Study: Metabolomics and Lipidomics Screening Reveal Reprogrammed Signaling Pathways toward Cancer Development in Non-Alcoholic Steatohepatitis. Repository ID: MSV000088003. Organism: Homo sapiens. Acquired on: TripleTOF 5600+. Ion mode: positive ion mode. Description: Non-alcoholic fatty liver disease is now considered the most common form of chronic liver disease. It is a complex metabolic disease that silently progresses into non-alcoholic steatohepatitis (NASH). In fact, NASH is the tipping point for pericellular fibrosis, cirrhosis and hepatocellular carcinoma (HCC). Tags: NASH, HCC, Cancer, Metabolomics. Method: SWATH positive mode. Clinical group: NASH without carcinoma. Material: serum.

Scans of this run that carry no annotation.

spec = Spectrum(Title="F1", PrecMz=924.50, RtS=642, mzs=[922.916, 922.523, 921.491, 920.418, 918.385, 917.468, 916.528, 913.844, 912.526, 912.213, 911.473, 910.017, 909.469, 908.484, 907.977, 907.475, 906.985, 906.482, 905.460, 904.398, 902.170, 901.488, 764.393], intensities=[17, 41, 67, 14, 12, 36, 19, 22, 19, 16, 15, 13, 22, 16, 15, 54, 54, 100, 57, 15, 16, 13, 14])

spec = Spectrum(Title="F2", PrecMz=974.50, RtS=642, mzs=[972.986, 972.483, 971.967, 971.467, 970.483, 969.975, 969.479, 968.977, 968.019, 967.535, 966.531, 965.534, 964.486, 963.486, 962.491, 961.983, 961.491, 960.984, 957.715, 956.802, 954.506, 954.004, 953.502, 953.001, 952.502, 952.006, 951.502, 950.994, 950.500, 950.026, 939.490], intensities=[10, 12, 18, 14, 11, 27, 29, 29, 8, 12, 26, 45, 10, 11, 17, 34, 56, 47, 9, 9, 17, 13, 32, 39, 16, 19, 68, 100, 68, 16, 11])

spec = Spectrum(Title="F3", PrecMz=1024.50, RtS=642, mzs=[1024.510, 1019.882, 1019.645, 1018.846, 1018.601, 1018.352, 1017.970, 1017.453, 1016.994, 1015.518, 1015.307, 1014.011, 1013.513, 1013.007, 1012.542, 1012.492, 1011.607, 1011.546, 1010.980, 1010.563, 1010.488, 1010.224, 1009.984, 1009.550, 1008.493, 1007.519, 1005.993, 1005.828, 1005.511, 1005.012, 1004.506, 1001.973, 1000.533, 991.447, 987.429, 846.286], intensities=[18, 16, 18, 13, 14, 17, 11, 17, 10, 27, 17, 11, 10, 28, 12, 11, 11, 14, 11, 34, 14, 18, 13, 100, 12, 16, 16, 11, 29, 38, 24, 13, 10, 12, 11, 10])

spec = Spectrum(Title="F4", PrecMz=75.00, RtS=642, mzs=[72.079, 70.065, 69.043, 61.036, 60.080, 60.048, 59.048, 58.063, 58.027, 53.038, 53.002, 51.022], intensities=[4, 9, 18, 16, 5, 18, 100, 10, 4, 4, 9, 3])

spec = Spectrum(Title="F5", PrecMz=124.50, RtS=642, mzs=[121.031, 120.089, 119.086, 118.087, 114.092, 110.011, 109.077, 109.012, 104.105, 100.077, 97.031, 93.033, 91.054, 90.055, 86.096, 84.081, 84.047, 77.040, 73.065, 72.081, 70.066, 69.071, 66.046, 65.039, 61.062, 61.031, 60.044, 59.073, 59.050, 58.065, 57.066, 56.050, 55.055], intensities=[6, 14, 7, 100, 7, 3, 6, 4, 6, 6, 4, 4, 4, 3, 4, 4, 3, 6, 7, 11, 12, 3, 5, 13, 4, 5, 3, 20, 11, 65, 3, 5, 4])

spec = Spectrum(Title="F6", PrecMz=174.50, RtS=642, mzs=[171.149, 171.063, 170.058, 167.103, 166.085, 163.115, 163.036, 162.110, 158.094, 157.090, 156.077, 152.145, 149.022, 143.119, 143.069, 142.064, 141.060, 136.039, 135.042, 133.063, 130.084, 127.047, 123.115, 120.080, 117.068, 116.062, 115.053, 107.078, 107.047, 93.059, 91.054, 84.959, 84.079, 77.038, 73.066, 70.064], intensities=[5, 15, 100, 4, 4, 4, 9, 17, 4, 7, 4, 5, 13, 6, 8, 25, 6, 6, 16, 9, 13, 4, 4, 11, 5, 15, 51, 4, 4, 5, 5, 8, 8, 5, 4, 9])

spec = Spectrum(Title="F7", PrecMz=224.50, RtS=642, mzs=[222.111, 220.184, 219.173, 217.182, 217.105, 212.137, 209.205, 209.145, 207.170, 206.164, 205.160, 203.148, 203.054, 199.099, 177.122, 177.056, 175.107, 173.083, 170.072, 165.059, 160.091, 159.067, 155.069, 149.024, 146.061, 145.104, 140.999, 121.028, 111.115, 107.087, 93.070, 91.054, 79.054, 77.038, 73.066, 69.070], intensities=[23, 14, 37, 13, 43, 14, 14, 16, 29, 13, 53, 12, 24, 15, 13, 28, 14, 17, 17, 28, 12, 46, 15, 100, 14, 13, 15, 12, 13, 14, 13, 13, 12, 14, 27, 12])

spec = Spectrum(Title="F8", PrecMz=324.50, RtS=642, mzs=[321.903, 317.111, 315.132, 314.149, 313.271, 313.177, 313.141, 312.197, 311.205, 310.206, 309.181, 307.237, 305.094, 302.213, 301.140, 299.171, 293.178, 283.177, 269.176, 267.201, 263.164, 255.111, 253.198, 251.134, 251.091, 240.161, 223.063, 217.101, 201.047, 197.927, 177.114, 133.085, 131.083, 114.893, 112.895, 59.057], intensities=[37, 84, 80, 31, 26, 23, 26, 31, 39, 67, 82, 26, 100, 51, 99, 38, 38, 37, 26, 33, 28, 23, 42, 60, 26, 32, 26, 26, 54, 33, 33, 63, 23, 36, 84, 24])

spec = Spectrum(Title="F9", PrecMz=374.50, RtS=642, mzs=[371.103, 369.169, 369.077, 368.285, 368.242, 368.155, 367.200, 367.153, 365.162, 365.123, 363.194, 362.125, 361.136, 355.071, 353.152, 345.098, 296.067, 287.121, 275.165, 268.991, 266.998, 248.131, 241.090, 233.025, 231.032, 199.922, 167.033, 161.103, 151.076, 150.023, 149.021, 147.072, 133.085, 129.051, 112.894, 96.949], intensities=[39, 17, 13, 17, 20, 17, 28, 26, 35, 20, 35, 15, 36, 36, 18, 26, 15, 15, 39, 14, 20, 19, 13, 13, 15, 25, 20, 22, 30, 15, 100, 16, 23, 28, 30, 29])

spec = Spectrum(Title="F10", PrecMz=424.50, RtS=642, mzs=[421.227, 420.221, 419.171, 414.119, 413.221, 412.235, 411.292, 411.203, 409.220, 409.182, 407.281, 406.289, 405.220, 405.167, 403.173, 393.192, 391.229, 369.114, 341.013, 295.121, 275.163, 254.820, 249.130, 221.084, 208.035, 207.025, 171.138, 159.105, 149.024, 133.085, 131.068, 114.891, 112.894, 99.042, 89.058, 73.044], intensities=[35, 33, 22, 16, 29, 18, 14, 25, 18, 100, 25, 25, 18, 22, 27, 18, 39, 27, 38, 34, 24, 17, 17, 33, 16, 35, 16, 16, 44, 53, 15, 32, 69, 27, 34, 19])

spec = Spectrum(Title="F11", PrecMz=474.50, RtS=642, mzs=[465.296, 462.278, 462.154, 461.244, 460.289, 460.169, 459.306, 459.171, 458.342, 457.264, 455.298, 453.225, 451.231, 447.128, 446.132, 445.124, 441.308, 431.090, 430.092, 429.093, 371.112, 370.124, 369.127, 343.013, 342.019, 341.016, 295.106, 281.058, 277.176, 221.085, 207.033, 147.067, 133.085, 112.898, 89.060, 73.047], intensities=[26, 23, 29, 20, 27, 20, 22, 24, 16, 27, 23, 43, 29, 46, 38, 100, 24, 23, 39, 89, 17, 15, 35, 27, 32, 83, 35, 22, 15, 35, 25, 40, 34, 17, 30, 17])

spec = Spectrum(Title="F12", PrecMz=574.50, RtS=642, mzs=[572.348, 571.265, 570.196, 569.179, 567.315, 564.326, 562.346, 561.349, 559.309, 558.269, 555.305, 554.252, 553.298, 553.236, 552.310, 552.237, 551.227, 545.350, 541.278, 535.230, 534.195, 509.278, 371.114, 355.056, 282.059, 219.038, 177.120, 112.894], intensities=[13, 11, 11, 29, 21, 11, 25, 19, 38, 41, 19, 48, 12, 54, 33, 100, 52, 29, 13, 11, 19, 10, 17, 15, 10, 9, 12, 20])
